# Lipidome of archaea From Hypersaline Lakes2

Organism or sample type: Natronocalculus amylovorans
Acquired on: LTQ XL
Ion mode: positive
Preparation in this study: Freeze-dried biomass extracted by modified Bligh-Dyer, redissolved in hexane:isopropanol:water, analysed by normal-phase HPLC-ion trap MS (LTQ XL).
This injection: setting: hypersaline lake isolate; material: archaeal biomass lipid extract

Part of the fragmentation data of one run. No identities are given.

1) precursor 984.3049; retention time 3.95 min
[232.931, 100%], [270.698, 55%], [290.980, 90%], [348.797, 66%], [406.825, 63%], [415.737, 54%], [464.933, 56%], [473.808, 55%], [531.684, 57%], [647.758, 70%]

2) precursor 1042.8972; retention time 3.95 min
[233.051, 100%], [291.013, 88%], [348.812, 58%], [386.659, 51%], [464.930, 61%], [502.728, 71%], [531.701, 73%], [560.808, 45%], [589.708, 55%], [676.504, 54%]

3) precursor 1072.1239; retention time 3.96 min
[233.060, 100%], [270.229, 68%], [290.929, 81%], [357.354, 51%], [464.938, 64%], [473.661, 65%], [589.659, 56%], [614.265, 53%], [618.692, 58%], [647.491, 58%]

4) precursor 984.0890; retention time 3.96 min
[232.980, 100%], [290.926, 74%], [348.989, 50%], [406.818, 44%], [415.654, 60%], [464.984, 39%], [502.721, 37%], [589.478, 38%], [618.882, 52%], [672.154, 37%]

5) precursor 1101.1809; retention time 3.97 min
[232.907, 100%], [290.947, 79%], [328.289, 75%], [348.845, 69%], [406.890, 67%], [502.739, 84%], [560.744, 65%], [589.783, 62%], [647.705, 60%], [705.701, 76%]

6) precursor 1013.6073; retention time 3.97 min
[233.096, 100%], [290.925, 92%], [406.912, 69%], [415.698, 49%], [444.739, 53%], [464.928, 51%], [560.651, 66%], [589.616, 57%], [618.646, 42%], [705.679, 51%]

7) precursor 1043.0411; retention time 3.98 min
[232.962, 95%], [290.819, 85%], [299.278, 78%], [328.397, 100%], [348.834, 73%], [464.861, 72%], [502.700, 95%], [531.798, 79%], [589.614, 71%], [676.707, 80%]

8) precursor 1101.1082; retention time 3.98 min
[233.016, 87%], [290.946, 100%], [299.283, 74%], [328.334, 83%], [349.044, 79%], [386.352, 78%], [406.831, 88%], [465.047, 88%], [560.660, 82%], [589.627, 68%]

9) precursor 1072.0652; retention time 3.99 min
[233.071, 100%], [290.992, 61%], [299.355, 59%], [328.327, 74%], [407.124, 63%], [464.912, 60%], [473.824, 70%], [560.695, 65%], [618.625, 58%], [788.136, 62%]

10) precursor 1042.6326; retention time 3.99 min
[233.056, 100%], [270.311, 54%], [290.922, 71%], [406.935, 62%], [464.999, 56%], [473.680, 58%], [502.668, 50%], [531.705, 58%], [589.656, 50%], [618.697, 60%]

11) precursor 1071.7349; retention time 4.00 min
[232.994, 100%], [290.848, 61%], [348.866, 53%], [357.684, 58%], [386.698, 54%], [406.900, 67%], [415.696, 68%], [560.671, 69%], [589.490, 45%], [676.601, 51%]

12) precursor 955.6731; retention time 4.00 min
[232.937, 100%], [270.262, 70%], [290.855, 70%], [406.935, 68%], [464.926, 59%], [502.603, 62%], [560.662, 62%], [589.711, 56%], [618.655, 62%], [676.726, 52%]

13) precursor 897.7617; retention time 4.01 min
[232.968, 100%], [290.961, 90%], [349.044, 63%], [357.660, 81%], [407.054, 58%], [444.685, 88%], [473.782, 65%], [502.765, 50%], [560.590, 59%], [589.711, 64%]

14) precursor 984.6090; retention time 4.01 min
[232.983, 89%], [290.906, 100%], [348.932, 65%], [406.988, 73%], [415.481, 59%], [473.711, 72%], [502.663, 66%], [531.749, 67%], [560.707, 58%], [618.799, 67%]

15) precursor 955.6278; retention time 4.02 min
[232.947, 100%], [290.882, 71%], [328.333, 83%], [348.842, 72%], [357.431, 80%], [407.017, 74%], [473.714, 60%], [560.722, 57%], [589.732, 56%], [618.709, 68%]

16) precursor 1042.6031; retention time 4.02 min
[232.969, 100%], [270.305, 72%], [290.856, 73%], [299.341, 75%], [328.352, 64%], [357.393, 64%], [386.329, 63%], [406.836, 65%], [464.964, 62%], [502.763, 64%]

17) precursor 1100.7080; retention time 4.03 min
[233.044, 76%], [290.914, 100%], [348.842, 66%], [406.906, 49%], [415.359, 57%], [465.008, 68%], [502.720, 51%], [531.678, 76%], [560.629, 49%], [618.356, 53%]

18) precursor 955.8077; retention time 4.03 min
[233.040, 100%], [291.022, 87%], [348.857, 53%], [386.426, 58%], [406.990, 70%], [444.708, 71%], [502.675, 57%], [531.609, 61%], [589.712, 57%], [676.907, 62%]

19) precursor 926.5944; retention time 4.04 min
[232.982, 100%], [290.935, 67%], [348.840, 41%], [406.932, 60%], [415.654, 53%], [473.797, 50%], [502.664, 61%], [531.684, 51%], [589.657, 51%], [618.592, 48%]

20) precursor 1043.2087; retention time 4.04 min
[233.019, 100%], [291.002, 79%], [328.653, 58%], [349.063, 52%], [357.662, 66%], [386.726, 55%], [406.933, 54%], [464.871, 54%], [502.763, 74%], [618.393, 54%]

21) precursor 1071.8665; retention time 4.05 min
[232.889, 96%], [290.889, 100%], [348.778, 63%], [406.924, 94%], [465.016, 55%], [502.436, 56%], [560.753, 56%], [618.661, 58%], [647.801, 61%], [763.704, 66%]

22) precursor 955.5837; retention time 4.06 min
[232.961, 100%], [291.027, 58%], [299.332, 81%], [348.848, 53%], [386.454, 55%], [406.967, 58%], [473.485, 42%], [531.662, 51%], [560.757, 58%], [647.629, 49%]

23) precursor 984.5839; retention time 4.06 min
[232.982, 100%], [270.341, 78%], [290.887, 75%], [299.360, 64%], [357.423, 63%], [464.922, 52%], [473.663, 60%], [502.711, 54%], [531.691, 49%], [589.768, 57%]

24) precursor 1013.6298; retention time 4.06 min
[233.113, 100%], [290.922, 96%], [357.650, 64%], [406.914, 61%], [464.884, 57%], [502.699, 63%], [531.803, 66%], [560.601, 53%], [589.657, 52%], [734.595, 57%]

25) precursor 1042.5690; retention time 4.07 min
[232.961, 100%], [291.191, 63%], [348.835, 77%], [386.415, 65%], [406.901, 95%], [415.366, 64%], [502.715, 73%], [589.579, 66%], [618.642, 69%], [647.674, 68%]

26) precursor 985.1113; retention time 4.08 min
[232.993, 100%], [270.739, 57%], [290.987, 81%], [299.308, 87%], [328.232, 62%], [407.027, 50%], [415.698, 58%], [465.049, 51%], [502.651, 68%], [705.916, 60%]

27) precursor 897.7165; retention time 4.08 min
[232.977, 100%], [290.955, 73%], [299.235, 89%], [328.355, 78%], [348.918, 48%], [406.960, 57%], [473.710, 61%], [531.580, 67%], [618.764, 58%], [647.644, 50%]

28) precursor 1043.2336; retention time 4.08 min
[232.938, 100%], [290.883, 78%], [328.320, 75%], [357.323, 51%], [406.899, 77%], [464.949, 51%], [502.548, 54%], [531.533, 56%], [561.146, 49%], [589.596, 76%]

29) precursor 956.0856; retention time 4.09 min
[232.940, 100%], [290.908, 67%], [386.660, 58%], [406.940, 69%], [415.752, 50%], [444.684, 51%], [502.704, 56%], [531.518, 33%], [560.776, 51%], [589.761, 37%]

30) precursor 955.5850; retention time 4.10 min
[233.065, 100%], [291.002, 68%], [357.660, 73%], [406.899, 80%], [415.731, 60%], [444.733, 74%], [465.077, 57%], [473.775, 53%], [618.459, 42%], [647.723, 55%]

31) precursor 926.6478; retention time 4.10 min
[233.015, 100%], [291.143, 75%], [348.939, 59%], [406.930, 67%], [415.770, 63%], [473.562, 50%], [560.675, 63%], [589.674, 55%], [618.677, 54%], [676.729, 56%]

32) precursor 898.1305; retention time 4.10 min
[232.992, 100%], [270.263, 70%], [291.024, 67%], [299.278, 94%], [407.103, 53%], [415.688, 61%], [444.711, 58%], [502.565, 50%], [531.793, 48%], [589.716, 48%]

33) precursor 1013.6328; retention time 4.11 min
[232.927, 100%], [270.701, 71%], [290.908, 81%], [299.243, 72%], [328.653, 63%], [348.881, 67%], [357.705, 78%], [386.394, 57%], [406.903, 71%], [531.420, 59%]

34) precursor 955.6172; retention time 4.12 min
[232.997, 100%], [290.967, 95%], [348.956, 55%], [406.910, 70%], [415.716, 55%], [444.685, 77%], [473.781, 61%], [531.775, 58%], [560.692, 66%], [589.676, 55%]

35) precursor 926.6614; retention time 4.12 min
[232.970, 100%], [291.044, 50%], [328.404, 70%], [348.871, 58%], [406.874, 75%], [415.678, 53%], [560.479, 42%], [589.757, 60%], [618.725, 45%], [705.639, 46%]

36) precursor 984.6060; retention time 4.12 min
[232.905, 100%], [290.950, 82%], [299.245, 61%], [407.103, 83%], [444.747, 65%], [465.055, 66%], [473.699, 80%], [531.670, 61%], [560.618, 63%], [589.708, 63%]

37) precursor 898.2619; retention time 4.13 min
[232.917, 98%], [290.928, 100%], [328.326, 62%], [357.369, 61%], [444.538, 56%], [502.945, 77%], [531.756, 68%], [560.724, 62%], [619.079, 64%], [647.764, 64%]

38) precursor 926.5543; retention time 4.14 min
[232.953, 100%], [290.945, 61%], [328.379, 55%], [348.854, 51%], [357.309, 52%], [386.368, 55%], [406.943, 61%], [502.533, 54%], [560.658, 49%], [589.395, 47%]

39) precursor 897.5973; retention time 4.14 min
[233.025, 100%], [348.923, 68%], [357.396, 56%], [386.699, 58%], [406.917, 60%], [415.469, 50%], [444.416, 54%], [464.800, 50%], [531.512, 54%], [589.672, 51%]

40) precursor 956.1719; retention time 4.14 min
[232.994, 97%], [290.991, 100%], [357.658, 87%], [407.033, 58%], [415.703, 58%], [444.700, 72%], [473.458, 49%], [502.710, 52%], [560.692, 84%], [589.834, 59%]

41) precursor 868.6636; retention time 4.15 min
[233.013, 100%], [290.957, 71%], [328.346, 78%], [348.914, 45%], [386.817, 52%], [407.009, 51%], [415.917, 45%], [473.557, 50%], [531.786, 62%], [560.560, 39%]

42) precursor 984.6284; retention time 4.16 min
[233.072, 100%], [262.092, 51%], [270.322, 65%], [290.925, 81%], [386.753, 51%], [406.926, 75%], [444.681, 48%], [473.726, 60%], [502.711, 60%], [560.527, 52%]

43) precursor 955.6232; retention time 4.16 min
[232.940, 100%], [270.332, 76%], [290.933, 79%], [328.294, 65%], [406.933, 83%], [464.990, 58%], [473.758, 60%], [502.654, 59%], [560.714, 62%], [618.756, 56%]

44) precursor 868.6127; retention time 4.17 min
[232.923, 100%], [270.302, 78%], [290.990, 91%], [328.319, 92%], [348.958, 64%], [357.382, 95%], [473.569, 65%], [531.711, 84%], [560.680, 70%], [589.690, 79%]

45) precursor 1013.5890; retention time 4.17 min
[232.953, 100%], [270.203, 58%], [291.021, 78%], [299.295, 70%], [407.072, 67%], [444.692, 73%], [531.714, 65%], [560.836, 62%], [589.735, 84%], [618.774, 56%]

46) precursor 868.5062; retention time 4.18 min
[233.019, 100%], [270.294, 65%], [291.001, 70%], [328.668, 60%], [348.885, 55%], [407.104, 54%], [415.724, 52%], [444.653, 51%], [473.766, 54%], [589.702, 48%]

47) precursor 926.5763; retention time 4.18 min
[232.959, 100%], [270.267, 73%], [290.865, 71%], [299.263, 69%], [328.323, 70%], [348.877, 48%], [386.423, 48%], [407.035, 49%], [415.410, 48%], [502.711, 57%]

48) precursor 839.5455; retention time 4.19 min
[233.004, 100%], [290.972, 59%], [328.391, 62%], [348.764, 55%], [357.839, 65%], [386.470, 66%], [406.794, 57%], [415.824, 59%], [589.735, 49%], [618.674, 52%]

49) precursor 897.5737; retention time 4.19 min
[232.975, 100%], [290.992, 71%], [328.667, 66%], [348.983, 50%], [406.938, 64%], [415.651, 71%], [444.844, 45%], [473.712, 61%], [502.777, 57%], [531.689, 55%]

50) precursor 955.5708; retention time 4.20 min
[232.985, 100%], [290.904, 88%], [299.265, 74%], [348.973, 54%], [357.274, 51%], [407.026, 79%], [415.482, 71%], [473.664, 49%], [531.726, 58%], [676.743, 53%]

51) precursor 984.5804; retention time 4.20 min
[232.952, 100%], [290.925, 73%], [348.867, 46%], [386.680, 47%], [406.988, 63%], [464.947, 39%], [473.810, 39%], [502.551, 44%], [531.537, 41%], [705.532, 38%]

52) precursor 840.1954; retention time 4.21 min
[233.042, 95%], [291.020, 62%], [348.913, 54%], [415.691, 62%], [444.698, 73%], [473.776, 75%], [502.724, 66%], [531.725, 63%], [589.666, 51%], [830.738, 100%]

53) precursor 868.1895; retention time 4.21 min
[233.003, 100%], [290.948, 74%], [299.335, 65%], [357.303, 72%], [407.023, 55%], [415.661, 67%], [502.716, 69%], [560.530, 54%], [589.811, 54%], [618.516, 52%]

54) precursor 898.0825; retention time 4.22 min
[232.992, 100%], [270.183, 61%], [290.979, 73%], [357.309, 69%], [407.023, 49%], [415.685, 58%], [502.763, 62%], [531.748, 59%], [560.685, 60%], [647.727, 51%]

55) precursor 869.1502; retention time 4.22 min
[233.052, 100%], [290.993, 66%], [328.665, 74%], [348.884, 61%], [357.687, 61%], [406.898, 60%], [473.916, 57%], [531.664, 48%], [647.629, 54%], [859.790, 79%]

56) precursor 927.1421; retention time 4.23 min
[233.035, 100%], [290.931, 100%], [328.690, 51%], [406.903, 61%], [415.445, 63%], [444.479, 62%], [531.521, 59%], [618.691, 58%], [705.790, 60%], [792.756, 48%]

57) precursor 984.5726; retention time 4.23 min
[232.997, 100%], [290.828, 82%], [348.798, 56%], [406.909, 76%], [444.298, 52%], [464.814, 57%], [531.724, 56%], [560.656, 89%], [618.670, 56%], [647.653, 50%]

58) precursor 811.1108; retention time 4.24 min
[232.996, 71%], [290.990, 44%], [348.831, 36%], [357.389, 62%], [407.015, 37%], [415.709, 46%], [444.679, 54%], [473.447, 43%], [560.708, 48%], [801.522, 100%]

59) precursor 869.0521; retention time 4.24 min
[232.931, 100%], [291.134, 75%], [349.107, 56%], [357.681, 84%], [407.053, 50%], [415.674, 80%], [502.754, 81%], [589.664, 56%], [851.368, 49%], [859.660, 90%]

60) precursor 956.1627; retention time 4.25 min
[232.887, 100%], [270.723, 67%], [290.919, 80%], [348.879, 59%], [357.411, 69%], [444.465, 57%], [531.649, 59%], [589.738, 81%], [618.742, 59%], [647.653, 65%]

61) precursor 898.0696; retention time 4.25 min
[233.055, 100%], [291.083, 94%], [349.035, 52%], [407.017, 53%], [415.673, 58%], [473.692, 72%], [502.795, 60%], [531.791, 54%], [560.488, 47%], [618.678, 55%]

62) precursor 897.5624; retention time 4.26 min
[232.952, 100%], [290.890, 83%], [357.310, 65%], [386.422, 69%], [406.983, 67%], [415.344, 69%], [444.679, 57%], [560.579, 56%], [589.675, 56%], [647.703, 61%]

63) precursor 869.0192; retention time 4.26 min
[232.975, 100%], [290.829, 52%], [299.290, 74%], [348.886, 48%], [386.299, 81%], [406.994, 47%], [502.652, 70%], [560.458, 60%], [618.627, 62%], [859.481, 54%]

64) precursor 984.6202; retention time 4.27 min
[232.989, 100%], [290.892, 75%], [348.801, 62%], [357.279, 62%], [386.695, 78%], [444.546, 67%], [464.978, 65%], [502.654, 72%], [676.677, 59%], [705.844, 62%]

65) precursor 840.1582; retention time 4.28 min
[232.985, 100%], [290.890, 56%], [357.307, 62%], [444.732, 53%], [502.478, 48%], [531.506, 50%], [560.529, 66%], [618.639, 70%], [647.694, 65%], [830.472, 83%]

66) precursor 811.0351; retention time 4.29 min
[232.998, 67%], [290.963, 62%], [386.371, 59%], [473.829, 44%], [502.439, 51%], [531.646, 56%], [560.661, 43%], [618.645, 42%], [793.158, 71%], [801.449, 100%]

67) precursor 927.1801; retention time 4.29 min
[233.022, 100%], [290.878, 65%], [328.321, 72%], [386.403, 57%], [407.106, 65%], [444.772, 57%], [473.846, 80%], [502.465, 53%], [560.779, 49%], [589.661, 72%]

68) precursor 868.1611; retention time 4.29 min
[232.983, 89%], [291.006, 100%], [348.923, 76%], [357.406, 76%], [407.049, 84%], [502.724, 72%], [531.766, 88%], [560.719, 79%], [589.635, 77%], [618.703, 82%]

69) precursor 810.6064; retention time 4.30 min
[232.977, 70%], [290.992, 49%], [348.943, 38%], [357.674, 60%], [406.907, 43%], [415.778, 46%], [444.520, 40%], [502.501, 39%], [792.975, 33%], [801.748, 100%]

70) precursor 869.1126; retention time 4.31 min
[232.981, 100%], [290.876, 77%], [357.311, 63%], [407.021, 58%], [502.535, 70%], [531.504, 74%], [560.655, 62%], [589.421, 55%], [618.723, 64%], [859.619, 93%]

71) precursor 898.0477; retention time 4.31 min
[233.022, 87%], [270.337, 86%], [290.907, 77%], [415.439, 89%], [444.665, 69%], [473.741, 100%], [531.793, 79%], [560.729, 81%], [618.677, 65%], [647.693, 65%]

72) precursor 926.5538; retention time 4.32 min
[232.975, 100%], [290.938, 89%], [299.365, 59%], [348.817, 48%], [357.376, 67%], [444.462, 62%], [531.581, 53%], [589.616, 50%], [618.716, 60%], [647.638, 52%]

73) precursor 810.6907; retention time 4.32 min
[233.032, 92%], [291.108, 68%], [357.712, 95%], [386.675, 71%], [406.853, 66%], [444.888, 71%], [589.744, 61%], [793.231, 55%], [801.490, 100%], [802.170, 53%]

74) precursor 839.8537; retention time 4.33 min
[232.983, 100%], [290.960, 78%], [348.895, 60%], [407.085, 64%], [415.670, 89%], [473.741, 67%], [502.683, 83%], [647.672, 66%], [822.078, 57%], [830.760, 78%]

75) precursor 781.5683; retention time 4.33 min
[232.934, 60%], [291.006, 40%], [328.242, 50%], [386.464, 47%], [406.928, 39%], [415.716, 46%], [473.439, 40%], [560.735, 37%], [764.261, 51%], [772.696, 100%]

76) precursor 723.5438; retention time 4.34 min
[174.994, 16%], [232.921, 22%], [290.932, 18%], [299.361, 19%], [386.466, 19%], [531.834, 16%], [706.250, 34%], [713.590, 14%], [714.533, 100%], [715.245, 32%]

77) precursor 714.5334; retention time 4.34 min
[175.083, 49%], [233.012, 83%], [291.080, 56%], [327.945, 39%], [328.762, 50%], [349.041, 100%], [357.348, 49%], [406.971, 52%], [473.462, 32%], [560.650, 36%]

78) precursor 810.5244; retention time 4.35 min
[232.980, 100%], [290.887, 61%], [299.374, 57%], [357.352, 65%], [406.877, 63%], [444.725, 66%], [473.765, 60%], [531.771, 60%], [772.701, 57%], [801.751, 86%]

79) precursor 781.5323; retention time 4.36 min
[233.104, 52%], [290.967, 55%], [299.675, 55%], [386.381, 46%], [406.846, 43%], [502.489, 36%], [531.631, 43%], [589.576, 38%], [764.226, 62%], [772.429, 100%]

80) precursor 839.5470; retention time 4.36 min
[232.934, 100%], [290.885, 72%], [357.390, 57%], [407.043, 49%], [502.697, 64%], [531.716, 57%], [560.716, 55%], [647.686, 58%], [801.718, 49%], [830.691, 48%]

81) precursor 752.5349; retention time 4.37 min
[232.951, 46%], [290.861, 37%], [368.203, 38%], [386.407, 29%], [415.300, 35%], [502.688, 34%], [531.556, 27%], [560.837, 26%], [735.247, 49%], [743.494, 100%]

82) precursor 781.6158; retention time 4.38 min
[175.025, 55%], [233.025, 97%], [290.970, 62%], [349.038, 48%], [386.775, 50%], [407.011, 53%], [589.692, 47%], [764.345, 87%], [772.639, 100%], [773.245, 59%]

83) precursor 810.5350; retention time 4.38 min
[232.981, 94%], [290.982, 71%], [357.257, 87%], [502.651, 54%], [531.733, 61%], [560.716, 61%], [618.747, 59%], [772.698, 52%], [793.223, 54%], [801.488, 100%]

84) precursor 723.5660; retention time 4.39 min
[175.077, 14%], [232.943, 19%], [290.919, 15%], [328.315, 22%], [386.402, 13%], [444.721, 12%], [560.783, 13%], [706.240, 22%], [714.382, 100%], [715.215, 47%]

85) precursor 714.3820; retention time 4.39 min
[175.041, 37%], [232.976, 49%], [270.272, 100%], [291.062, 54%], [386.656, 62%], [407.034, 42%], [415.824, 43%], [589.758, 35%], [618.566, 47%], [685.742, 36%]

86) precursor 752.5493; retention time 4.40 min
[232.944, 41%], [290.973, 37%], [299.212, 45%], [328.308, 47%], [368.247, 47%], [386.404, 40%], [531.721, 31%], [714.569, 31%], [735.210, 62%], [743.771, 100%]

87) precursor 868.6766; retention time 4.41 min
[232.993, 100%], [270.733, 72%], [291.147, 63%], [386.677, 58%], [406.320, 84%], [444.670, 64%], [473.722, 55%], [531.470, 59%], [560.774, 66%], [589.507, 55%]

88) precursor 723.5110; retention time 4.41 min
[175.014, 12%], [233.039, 22%], [291.103, 14%], [348.986, 11%], [473.967, 11%], [560.849, 10%], [618.789, 12%], [706.290, 30%], [714.098, 32%], [714.862, 100%]

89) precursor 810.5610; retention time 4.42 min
[233.040, 93%], [291.114, 79%], [348.954, 62%], [386.731, 100%], [415.736, 93%], [444.755, 75%], [473.766, 73%], [502.727, 65%], [531.720, 72%], [801.612, 91%]

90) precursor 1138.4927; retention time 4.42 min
[233.010, 7%], [290.886, 14%], [349.008, 11%], [406.944, 13%], [464.894, 12%], [522.883, 9%], [581.041, 11%], [697.121, 7%], [1121.034, 100%], [1122.061, 45%]

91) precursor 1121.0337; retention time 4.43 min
[233.082, 67%], [291.020, 76%], [348.981, 78%], [406.848, 78%], [465.087, 100%], [523.018, 77%], [580.977, 71%], [639.002, 42%], [697.096, 68%], [870.918, 53%]

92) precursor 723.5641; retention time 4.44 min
[175.033, 17%], [232.990, 25%], [290.950, 18%], [415.380, 18%], [502.669, 19%], [685.801, 17%], [706.213, 37%], [713.835, 21%], [714.505, 100%], [715.251, 61%]

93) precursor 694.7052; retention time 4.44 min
[174.998, 7%], [232.948, 12%], [270.250, 9%], [290.891, 9%], [299.352, 10%], [444.753, 8%], [677.261, 21%], [685.713, 100%], [686.701, 8%], [692.411, 9%]

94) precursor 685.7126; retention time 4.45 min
[174.998, 51%], [232.906, 62%], [291.019, 100%], [299.339, 95%], [327.995, 73%], [348.851, 63%], [386.377, 55%], [406.930, 51%], [415.395, 65%], [677.266, 57%]

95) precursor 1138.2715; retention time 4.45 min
[291.012, 13%], [348.839, 12%], [407.095, 9%], [464.907, 11%], [522.998, 8%], [581.016, 7%], [696.935, 8%], [1121.093, 100%], [1122.084, 47%], [1135.596, 7%]

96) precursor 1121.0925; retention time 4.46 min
[233.023, 43%], [291.084, 79%], [349.043, 100%], [406.921, 73%], [464.894, 90%], [523.068, 76%], [638.826, 67%], [754.936, 85%], [870.885, 59%], [928.828, 44%]

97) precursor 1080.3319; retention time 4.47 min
[232.938, 10%], [291.012, 15%], [348.981, 12%], [407.100, 11%], [465.026, 11%], [522.937, 8%], [580.893, 7%], [1063.137, 100%], [1064.159, 36%], [1077.637, 7%]

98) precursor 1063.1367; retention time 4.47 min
[232.966, 79%], [290.967, 67%], [348.927, 74%], [406.925, 100%], [465.007, 67%], [523.054, 92%], [581.019, 63%], [639.130, 69%], [696.875, 48%], [754.983, 61%]

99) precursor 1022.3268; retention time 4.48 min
[233.003, 15%], [290.990, 14%], [348.940, 12%], [406.908, 12%], [464.854, 11%], [522.866, 9%], [580.815, 7%], [638.884, 6%], [1004.984, 100%], [1006.077, 40%]

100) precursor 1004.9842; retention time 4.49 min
[232.891, 98%], [290.937, 100%], [348.853, 80%], [406.893, 100%], [465.044, 56%], [523.041, 47%], [581.129, 81%], [638.950, 67%], [696.785, 41%], [812.906, 34%]

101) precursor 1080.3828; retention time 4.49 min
[233.059, 12%], [290.957, 15%], [349.011, 12%], [406.921, 12%], [464.961, 9%], [522.809, 12%], [580.805, 9%], [638.929, 9%], [1063.000, 100%], [1064.105, 45%]

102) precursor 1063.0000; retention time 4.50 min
[233.092, 82%], [291.097, 62%], [349.080, 88%], [406.993, 92%], [464.868, 81%], [522.958, 100%], [580.778, 78%], [638.935, 77%], [696.869, 84%], [755.052, 72%]

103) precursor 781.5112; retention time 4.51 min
[232.960, 49%], [290.962, 53%], [348.973, 42%], [386.400, 47%], [415.764, 53%], [531.717, 57%], [743.720, 47%], [763.392, 59%], [764.319, 72%], [772.750, 100%]

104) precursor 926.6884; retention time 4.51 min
[232.969, 100%], [290.894, 77%], [328.330, 48%], [386.343, 73%], [406.873, 49%], [464.930, 74%], [502.437, 50%], [589.717, 73%], [676.698, 53%], [924.296, 69%]

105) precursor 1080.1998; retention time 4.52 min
[233.026, 13%], [291.080, 13%], [348.872, 13%], [407.020, 12%], [464.860, 14%], [522.958, 10%], [580.911, 9%], [639.010, 9%], [1062.985, 100%], [1064.066, 41%]

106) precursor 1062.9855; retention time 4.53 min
[291.050, 100%], [349.005, 77%], [406.896, 70%], [465.114, 77%], [522.979, 81%], [580.953, 61%], [638.952, 48%], [696.885, 51%], [754.840, 42%], [812.952, 39%]

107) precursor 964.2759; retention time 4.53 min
[232.886, 15%], [290.946, 14%], [348.875, 13%], [407.189, 8%], [464.854, 11%], [522.927, 10%], [581.071, 7%], [638.845, 6%], [947.102, 100%], [948.076, 41%]

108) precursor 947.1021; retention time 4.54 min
[233.117, 91%], [291.066, 80%], [348.933, 91%], [406.837, 88%], [464.813, 100%], [522.921, 68%], [580.876, 66%], [639.089, 41%], [696.831, 31%], [754.937, 29%]

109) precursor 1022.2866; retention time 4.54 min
[233.018, 14%], [290.879, 16%], [348.955, 11%], [406.839, 13%], [464.882, 10%], [522.930, 10%], [580.999, 8%], [638.899, 8%], [1004.979, 100%], [1006.152, 47%]

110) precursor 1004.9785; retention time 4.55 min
[233.074, 65%], [290.934, 94%], [348.973, 100%], [407.014, 45%], [465.045, 72%], [522.722, 51%], [581.097, 37%], [638.987, 49%], [696.983, 46%], [755.090, 43%]

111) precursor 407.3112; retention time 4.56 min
[348.973, 3%], [360.164, 100%], [361.228, 25%], [362.186, 3%], [389.056, 3%], [405.141, 3%]

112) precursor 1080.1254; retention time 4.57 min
[233.101, 14%], [290.989, 16%], [348.922, 15%], [407.000, 14%], [417.125, 13%], [465.048, 11%], [581.011, 9%], [696.820, 9%], [1063.078, 100%], [1064.070, 41%]

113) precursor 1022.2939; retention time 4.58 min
[233.009, 15%], [290.970, 14%], [348.942, 15%], [406.950, 12%], [464.907, 11%], [522.873, 9%], [580.852, 8%], [638.973, 8%], [1005.047, 100%], [1006.055, 42%]

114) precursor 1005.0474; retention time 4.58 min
[232.873, 65%], [290.931, 52%], [348.899, 61%], [406.900, 100%], [464.966, 50%], [523.075, 61%], [581.050, 42%], [638.937, 60%], [696.883, 41%], [754.794, 32%]

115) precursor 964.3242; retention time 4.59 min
[232.984, 14%], [291.030, 13%], [348.912, 13%], [407.049, 10%], [464.830, 12%], [522.872, 11%], [638.865, 6%], [696.944, 5%], [947.082, 100%], [948.087, 37%]

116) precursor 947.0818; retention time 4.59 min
[233.174, 65%], [291.058, 69%], [348.952, 100%], [406.901, 97%], [464.866, 84%], [483.091, 35%], [522.993, 86%], [580.960, 87%], [638.903, 60%], [697.075, 39%]

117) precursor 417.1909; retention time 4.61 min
[177.130, 36%], [195.084, 73%], [311.215, 31%], [357.116, 29%], [386.380, 42%], [397.037, 58%], [397.987, 38%], [399.052, 90%], [400.132, 24%], [415.173, 100%]

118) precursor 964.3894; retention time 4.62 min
[232.975, 18%], [290.957, 16%], [348.946, 14%], [406.950, 14%], [464.907, 12%], [522.937, 9%], [580.954, 9%], [638.993, 8%], [947.085, 100%], [948.128, 47%]
